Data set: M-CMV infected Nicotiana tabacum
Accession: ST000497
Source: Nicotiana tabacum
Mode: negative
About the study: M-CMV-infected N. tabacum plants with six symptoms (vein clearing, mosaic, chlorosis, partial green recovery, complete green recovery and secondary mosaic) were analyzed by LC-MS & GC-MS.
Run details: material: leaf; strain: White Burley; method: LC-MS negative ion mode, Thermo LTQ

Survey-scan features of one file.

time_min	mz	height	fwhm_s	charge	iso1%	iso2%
0.62	328.0	5.4e3	2	-	-	-
0.62	495.0	5.3e3	2	-	-	-
0.62	334.1	5.3e3	2	-	-	-
0.62	276.0	5.2e3	4	-	-	-
0.62	510.0	5.2e3	4	-	-	-
0.62	572.0	5.1e3	6	-	-	-
0.62	593.9	5.1e3	5	-	-	-
0.62	359.2	5.1e3	1	-	-	-
0.62	277.0	5.1e3	2	-	-	-
0.62	387.1	5.0e3	4	-	-	-
0.62	340.0	4.9e3	2	-	-	-
0.62	621.8	4.8e3	3	-	-	-
0.62	483.8	4.7e3	2	-	-	-
0.62	425.0	4.6e3	2	-	-	-
0.62	488.8	4.6e3	3	-	-	-
0.62	140.9	4.6e3	2	-	-	-
0.62	413.9	4.6e3	3	-	-	-
0.62	241.0	4.5e3	2	-	-	-
0.62	792.2	4.4e3	1	-	-	-
0.62	894.8	4.4e3	3	-	-	-
0.62	453.1	4.3e3	3	-	-	-
0.62	748.0	4.3e3	5	-	-	-
0.62	412.9	4.3e3	2	-	-	-
0.62	805.8	4.2e3	8	-	-	-
0.62	442.8	4.2e3	3	-	-	-
0.62	809.9	4.0e3	5	-	-	-
0.62	680.4	4.0e3	3	-	-	-
0.62	801.7	3.9e3	3	-	-	-
0.62	857.8	3.8e3	4	-	-	-
0.62	688.5	3.6e3	6	-	-	-
0.62	722.9	3.5e3	6	-	-	-
0.62	622.8	3.2e3	3	-	-	-
0.62	662.8	3.2e3	4	-	-	-
0.63	338.9	5.9e3	2	-	-	-
0.63	525.0	5.8e3	2	-	-	-
0.63	528.7	5.8e3	2	-	-	-
0.63	380.0	5.8e3	2	-	-	-
0.63	653.1	5.7e3	3	-	-	-
0.63	601.1	5.6e3	3	1	51	-
0.63	564.9	5.6e3	1	-	-	-
0.63	586.9	5.6e3	4	-	-	-
0.63	464.0	5.6e3	4	-	-	-
0.63	348.0	5.5e3	2	-	-	-
0.63	434.0	5.5e3	3	-	-	-
0.63	473.0	5.5e3	2	-	-	-
0.63	312.0	5.5e3	2	-	-	-
0.63	629.9	5.3e3	3	-	-	-
0.63	710.0	5.3e3	2	-	-	-
0.63	646.2	5.3e3	2	-	-	-
0.63	552.9	5.2e3	2	-	-	-
0.63	512.1	5.1e3	3	-	-	-
0.63	497.0	5.0e3	2	-	-	-
0.63	600.0	5.0e3	8	-	-	-
0.63	731.6	4.9e3	5	-	-	-
0.63	605.1	4.9e3	3	-	-	-
0.63	310.0	4.9e3	3	-	-	-
0.63	358.1	4.9e3	2	-	-	-
0.63	564.0	4.8e3	7	-	-	-
0.63	591.0	4.8e3	7	-	-	-
0.63	292.1	4.8e3	5	-	-	-
0.63	740.9	4.7e3	3	1	69	-
0.63	216.0	4.7e3	4	-	-	-
0.63	427.9	4.6e3	3	-	-	-
0.63	294.1	4.6e3	3	-	-	-
0.63	431.1	4.6e3	5	-	-	-
0.63	335.0	4.5e3	3	-	-	-
0.63	539.0	4.5e3	4	-	-	-
0.63	702.0	4.4e3	2	-	-	-
0.63	270.0	4.2e3	2	-	-	-
0.63	590.0	4.2e3	4	-	-	-
0.63	666.8	4.2e3	3	-	-	-
0.63	946.7	4.1e3	2	-	-	-
0.63	977.2	4.0e3	4	-	-	-
0.63	762.2	4.0e3	6	-	-	-
0.63	688.8	3.9e3	3	-	-	-
0.63	426.0	3.9e3	2	-	-	-
0.63	588.9	3.9e3	2	-	-	-
0.63	624.8	3.9e3	2	-	-	-
0.63	321.1	3.5e3	2	-	-	-
0.63	312.9	3.4e3	3	-	-	-
0.63	297.1	3.3e3	2	-	-	-
0.63	825.8	3.3e3	5	-	-	-
0.63	824.8	3.2e3	6	-	-	-
0.63	782.9	3.2e3	6	-	-	-
0.63	758.9	3.2e3	3	-	-	-
0.63	724.9	3.2e3	5	-	-	-
0.63	864.2	3.1e3	5	-	-	-
0.63	478.0	2.6e3	3	-	-	-
0.64	596.1	5.9e3	3	-	-	-
0.64	603.8	5.4e3	2	-	-	-
0.64	734.8	5.3e3	3	-	-	-
0.64	898.3	5.1e3	2	-	-	-
0.64	522.9	5.0e3	2	-	-	-
0.64	753.8	4.8e3	5	-	-	-
0.64	109.0	4.4e3	2	-	-	-
0.64	767.9	4.3e3	4	-	-	-
0.64	739.9	4.3e3	3	-	-	-
0.64	642.8	4.1e3	2	-	-	-
0.64	774.9	4.1e3	3	-	-	-
0.64	952.8	3.9e3	5	-	-	-
0.64	402.1	3.9e3	2	-	-	-
0.64	798.7	3.7e3	3	-	-	-
0.64	875.6	3.6e3	3	-	-	-
0.64	794.2	3.6e3	4	-	-	-
0.64	833.8	3.5e3	3	-	-	-
0.64	716.7	3.4e3	2	-	-	-
0.64	500.8	3.4e3	4	-	-	-
0.64	456.1	3.3e3	2	-	-	-
0.64	677.7	3.0e3	2	-	-	-
0.64	820.9	2.9e3	3	-	-	-
0.64	814.7	2.3e3	3	-	-	-
0.64	519.3	2.0e3	4	-	-	-
0.64	794.9	1.9e3	5	-	-	-
0.64	943.6	1.9e3	2	-	-	-
0.64	619.1	5.8e3	3	-	-	-
0.64	282.0	5.7e3	2	-	-	-
0.64	598.0	5.3e3	3	-	-	-
0.64	440.9	5.0e3	3	-	-	-
0.64	755.0	4.6e3	4	1	70	-
0.64	776.9	4.2e3	3	-	-	-
0.64	884.5	4.0e3	4	-	-	-
0.64	393.9	3.9e3	3	-	-	-
0.64	691.2	3.9e3	2	-	-	-
0.64	433.0	3.8e3	8	-	-	-
0.64	723.8	3.7e3	4	-	-	-
0.64	234.9	3.6e3	2	-	-	-
0.64	788.8	3.6e3	3	-	-	-
0.64	870.5	3.5e3	6	-	-	-
0.64	833.1	3.4e3	4	-	-	-
0.64	968.8	3.3e3	5	-	-	-
0.64	656.8	3.3e3	4	-	-	-
0.64	874.6	2.8e3	4	-	-	-
0.64	877.5	2.7e3	3	-	-	-
0.64	742.9	2.6e3	4	-	-	-
0.64	912.8	2.3e3	4	-	-	-
0.65	851.7	5.1e3	3	-	-	-
0.65	649.9	5.1e3	2	-	-	-
0.65	998.9	5.0e3	3	-	-	-
0.65	781.9	4.9e3	5	-	-	-
0.65	997.3	4.9e3	4	1	55	-
0.65	972.0	4.8e3	4	-	-	-
0.65	871.6	4.8e3	3	-	-	-
0.65	800.9	4.8e3	2	-	-	-
0.65	910.3	4.8e3	3	-	-	-
0.65	916.1	4.6e3	4	1	61	-
0.65	152.1	4.4e3	5	-	-	-
0.65	885.8	4.4e3	3	-	-	-
0.65	534.8	4.3e3	4	-	-	-
0.65	918.4	4.3e3	3	1	91	-
0.65	925.5	4.2e3	4	-	-	-
0.65	988.7	4.1e3	3	-	-	-
0.65	950.0	4.0e3	3	-	-	-
0.65	684.9	3.8e3	5	-	-	-
0.65	733.8	3.6e3	4	-	-	-
0.65	906.8	3.5e3	3	-	-	-
0.65	807.9	3.3e3	5	-	-	-
0.65	738.8	3.1e3	4	-	-	-
0.65	838.9	3.0e3	4	-	-	-
0.65	571.0	2.9e3	8	-	-	-
0.65	893.1	2.8e3	3	-	-	-
0.65	935.3	2.5e3	4	-	-	-
0.66	880.6	5.4e3	3	1	89	-
0.66	511.0	5.4e3	5	-	-	-
0.66	551.0	5.4e3	4	-	-	-
0.66	854.1	4.8e3	3	-	-	-
0.66	531.0	4.6e3	4	-	-	-
0.66	763.9	4.4e3	4	-	-	-
0.66	855.9	4.3e3	3	-	-	-
0.66	899.8	4.0e3	2	1	84	-
0.66	617.9	3.6e3	2	-	-	-
0.66	923.9	3.6e3	3	-	-	-
0.66	996.2	3.5e3	3	-	-	-
0.66	898.8	3.5e3	2	-	-	-
0.66	817.0	3.3e3	5	-	-	-
0.66	913.9	3.2e3	4	-	-	-
0.66	850.0	3.0e3	4	-	-	-
0.66	906.1	3.0e3	3	-	-	-
0.66	837.1	2.9e3	4	1	77	-
0.66	834.8	2.9e3	6	-	-	-
0.66	920.8	2.3e3	3	-	-	-
0.67	616.9	5.6e3	4	-	-	-
0.67	277.2	5.5e3	3	-	-	-
0.67	392.1	5.4e3	4	-	-	-
0.67	302.2	5.3e3	6	-	-	-
0.67	407.9	4.6e3	3	-	-	-
0.67	533.0	4.6e3	3	-	-	-
0.67	615.8	4.4e3	2	-	-	-
0.67	349.1	4.3e3	7	-	-	-
0.67	681.1	3.5e3	5	-	-	-
0.67	614.1	2.9e3	4	-	-	-
0.67	543.2	5.8e3	2	-	-	-
0.67	684.1	5.6e3	2	-	-	-
0.67	830.0	5.5e3	4	1	49	-
0.67	377.2	5.3e3	5	-	-	-
0.67	672.1	4.9e3	3	-	-	-
0.67	842.9	4.8e3	5	-	-	-
0.67	992.6	4.6e3	3	-	-	-
0.67	486.1	4.6e3	6	-	-	-
0.67	432.1	4.3e3	5	-	-	-
0.67	336.3	4.2e3	3	-	-	-
0.67	343.1	4.2e3	3	-	-	-
0.67	630.8	4.0e3	3	-	-	-
0.67	982.6	3.9e3	3	-	-	-
0.67	799.9	3.9e3	3	-	-	-
0.67	686.0	3.8e3	3	-	-	-
0.67	276.4	3.7e3	3	-	-	-
0.67	687.9	3.7e3	6	-	-	-
0.67	817.8	3.6e3	4	-	-	-
0.67	872.8	3.6e3	6	-	-	-
0.67	278.0	3.4e3	11	-	-	-
0.67	867.2	3.4e3	3	-	-	-
0.67	829.1	3.3e3	5	-	-	-
0.67	859.9	3.2e3	4	-	-	-
0.67	641.8	2.9e3	4	-	-	-
0.67	813.1	2.8e3	4	-	-	-
0.67	575.3	2.7e3	5	-	-	-
0.67	492.1	2.7e3	8	-	-	-
0.67	971.2	2.4e3	3	-	-	-
0.68	148.2	5.9e3	3	-	-	-
0.68	408.9	5.8e3	2	-	-	-
0.68	83.0	5.7e3	2	-	-	-
0.68	445.2	5.7e3	2	-	-	-
0.68	320.1	5.5e3	6	-	-	-
0.68	541.1	5.5e3	3	-	-	-
0.68	509.1	5.0e3	4	-	-	-
0.68	528.1	4.9e3	2	-	-	-
0.68	690.1	4.8e3	3	-	-	-
0.68	659.2	4.6e3	5	-	-	-
0.68	406.0	4.4e3	2	-	-	-
0.68	505.1	4.4e3	4	-	-	-
0.68	689.2	4.1e3	3	-	-	-
0.68	655.0	4.0e3	5	-	-	-
0.68	581.1	3.5e3	3	-	-	-
0.68	582.1	3.2e3	5	-	-	-
0.68	693.1	3.1e3	5	-	-	-
0.68	398.9	2.8e3	8	-	-	-
0.69	395.1	5.7e3	3	-	-	-
0.69	344.2	5.6e3	3	-	-	-
0.69	542.2	4.6e3	3	-	-	-
0.69	398.1	4.4e3	3	-	-	-
0.69	298.2	4.1e3	2	-	-	-
0.69	473.4	4.0e3	4	-	-	-
0.69	715.2	3.7e3	3	-	-	-
0.69	620.0	3.6e3	3	-	-	-
0.69	270.0	3.4e3	5	-	-	-
0.69	413.1	3.0e3	4	-	-	-
0.69	578.6	2.9e3	4	-	-	-
0.69	526.1	2.8e3	5	-	-	-
0.69	747.1	2.8e3	3	-	-	-
0.69	288.1	2.4e3	7	-	-	-
0.69	584.0	2.3e3	3	-	-	-
0.69	546.1	2.1e3	4	-	-	-
0.69	717.3	2.0e3	3	-	-	-
0.69	227.0	5.1e3	14	-	-	-
0.69	111.1	4.9e3	18	-	-	-
0.69	403.0	4.8e3	4	-	-	-
0.69	397.1	4.8e3	3	-	-	-
0.69	435.1	4.7e3	2	1	38	-
0.69	389.0	4.7e3	3	-	-	-
0.69	214.2	4.1e3	4	-	-	-
0.69	536.0	3.9e3	6	-	-	-
0.69	90.1	3.8e3	11	-	-	-
0.69	521.2	3.6e3	3	-	-	-
0.69	525.1	3.0e3	5	-	-	-
0.69	390.1	2.9e3	6	-	-	-
0.69	139.1	2.5e3	10	-	-	-
0.69	650.4	2.0e3	3	-	-	-
0.69	637.2	1.7e3	5	-	-	-
0.69	457.0	1.7e3	5	-	-	-
0.70	388.0	4.8e3	4	-	-	-
0.70	308.1	4.8e3	5	-	-	-
0.70	491.1	3.3e3	5	-	-	-
0.70	321.4	2.8e3	3	-	-	-
0.70	590.0	2.4e3	5	-	-	-
0.70	569.1	2.3e3	5	-	-	-
0.70	723.5	2.1e3	2	-	-	-
0.70	647.1	2.0e3	6	-	-	-
0.70	729.0	1.9e3	5	-	-	-
0.70	763.2	1.8e3	4	-	-	-
0.70	627.1	1.6e3	6	-	-	-
0.71	86.2	3.4e3	5	-	-	-
0.71	385.8	3.2e3	7	-	-	-
0.71	266.0	3.2e3	2	-	-	-
0.71	443.1	2.4e3	4	-	-	-
0.71	467.1	2.3e3	5	-	-	-
0.71	495.9	2.1e3	6	-	-	-
0.71	677.2	2.1e3	5	-	-	-
0.71	574.4	2.0e3	5	-	-	-
0.72	385.1	3.8e3	5	-	-	-
0.72	234.8	2.8e3	5	-	-	-
0.72	462.4	2.7e3	6	-	-	-
0.72	386.9	2.6e3	9	-	-	-
0.72	257.1	2.5e3	6	-	-	-
0.72	519.2	2.5e3	3	-	-	-
0.72	256.2	2.4e3	6	-	-	-
0.72	304.0	2.3e3	7	-	-	-
0.72	643.4	2.2e3	4	-	-	-
0.72	274.2	2.2e3	5	-	-	-
0.72	565.1	2.1e3	2	-	-	-
0.72	524.0	2.0e3	5	-	-	-
0.72	585.1	1.9e3	5	-	-	-
0.72	612.2	1.7e3	4	-	-	-
0.72	490.0	1.7e3	6	-	-	-
0.72	606.4	1.6e3	4	-	-	-
0.72	533.3	1.5e3	3	-	-	-
0.72	589.0	1.3e3	3	-	-	-
0.72	672.9	1.3e3	4	-	-	-
0.73	338.2	3.8e3	3	-	-	-
0.73	378.9	3.7e3	4	-	-	-
0.73	424.1	3.0e3	5	-	-	-
0.73	322.3	3.0e3	5	-	-	-
0.73	498.0	2.6e3	4	-	-	-
0.73	314.1	2.3e3	5	-	-	-
0.73	583.2	2.2e3	5	-	-	-
0.73	478.0	2.0e3	5	-	-	-
0.73	704.1	2.0e3	3	-	-	-
0.73	466.3	1.7e3	7	-	-	-
0.73	487.0	1.6e3	5	-	-	-
0.73	430.8	1.4e3	5	-	-	-
0.73	299.0	5.7e3	4	-	-	-
0.73	288.9	2.9e3	5	-	-	-
0.73	271.0	2.5e3	6	-	-	-
0.73	361.9	2.4e3	5	-	-	-
0.73	422.0	2.3e3	4	-	-	-
0.73	483.2	2.3e3	4	-	-	-
0.73	447.3	2.1e3	3	-	-	-
0.73	407.0	2.0e3	2	-	-	-
0.73	414.0	1.9e3	5	-	-	-
0.73	522.9	1.9e3	5	-	-	-
0.73	328.1	1.8e3	8	-	-	-
0.73	480.8	1.7e3	5	-	-	-
0.73	662.9	1.6e3	2	-	-	-
0.73	293.9	1.5e3	4	-	-	-
0.73	485.6	1.4e3	6	-	-	-
0.74	418.2	2.8e3	5	-	-	-
0.74	282.4	2.8e3	6	-	-	-
0.74	276.0	2.8e3	4	-	-	-
0.74	455.1	2.6e3	4	-	-	-
0.74	316.9	2.6e3	6	-	-	-
0.74	296.3	2.6e3	6	-	-	-
0.74	339.1	2.5e3	5	-	-	-
0.74	439.1	2.5e3	4	-	-	-
0.74	685.0	2.5e3	3	-	-	-
0.74	425.0	2.4e3	4	-	-	-
0.74	560.4	2.1e3	3	-	-	-
0.74	493.0	1.8e3	5	-	-	-
0.74	669.0	1.7e3	3	-	-	-
0.74	234.1	1.7e3	4	-	-	-
0.74	470.2	1.5e3	4	-	-	-
0.74	445.7	1.5e3	6	-	-	-
0.74	605.4	1.4e3	2	-	-	-
0.75	437.2	4.6e3	3	-	-	-
0.75	177.0	4.1e3	14	-	-	-
0.75	172.1	3.9e3	4	-	-	-
0.75	297.3	1.9e3	6	-	-	-
0.75	176.0	1.6e3	6	-	-	-
0.75	420.5	1.5e3	7	-	-	-
0.75	592.7	1.5e3	3	-	-	-
0.76	473.1	3.3e3	3	-	-	-
0.76	330.2	3.1e3	5	-	-	-
0.76	290.0	3.0e3	4	-	-	-
0.76	599.1	2.0e3	6	-	-	-
0.76	501.0	1.9e3	3	-	-	-
0.76	516.8	1.3e3	5	-	-	-
0.76	773.8	1.3e3	4	-	-	-
0.76	322.9	3.7e3	7	-	-	-
0.76	391.0	3.5e3	5	-	-	-
0.76	298.3	3.0e3	3	-	-	-
0.76	316.2	2.8e3	8	-	-	-
0.76	202.0	2.4e3	6	-	-	-
0.76	240.1	2.0e3	4	-	-	-
0.76	282.1	2.0e3	2	-	-	-
0.76	170.1	1.7e3	5	-	-	-
0.76	526.9	1.4e3	3	-	-	-
0.76	517.7	1.0e3	4	-	-	-
0.76	618.6	8.2e2	4	-	-	-
0.77	159.1	5.9e3	4	-	-	-
0.77	275.1	3.5e3	2	-	-	-
0.77	318.7	2.9e3	8	-	-	-
0.77	383.0	2.0e3	8	-	-	-
0.77	456.7	1.9e3	5	-	-	-
0.77	311.2	1.7e3	3	-	-	-
0.77	418.9	1.4e3	4	-	-	-
0.77	358.0	1.4e3	5	-	-	-
0.77	568.3	1.4e3	2	-	-	-
0.77	574.9	1.4e3	5	-	-	-
0.78	324.0	3.5e3	3	-	-	-
0.78	322.1	3.0e3	6	-	-	-
0.78	252.3	2.8e3	8	-	-	-
0.78	383.9	2.6e3	3	-	-	-
0.78	340.2	2.3e3	4	-	-	-
0.78	320.1	1.2e3	5	-	-	-
0.78	698.9	8.1e2	3	-	-	-
0.79	203.1	5.6e3	3	-	-	-
0.79	301.8	1.4e3	5	-	-	-
0.79	564.1	1.0e3	5	-	-	-
0.79	482.9	1.0e3	2	-	-	-
0.79	494.1	8.8e2	2	-	-	-
0.80	533.1	8.9e2	4	-	-	-
0.80	487.9	6.5e2	4	-	-	-
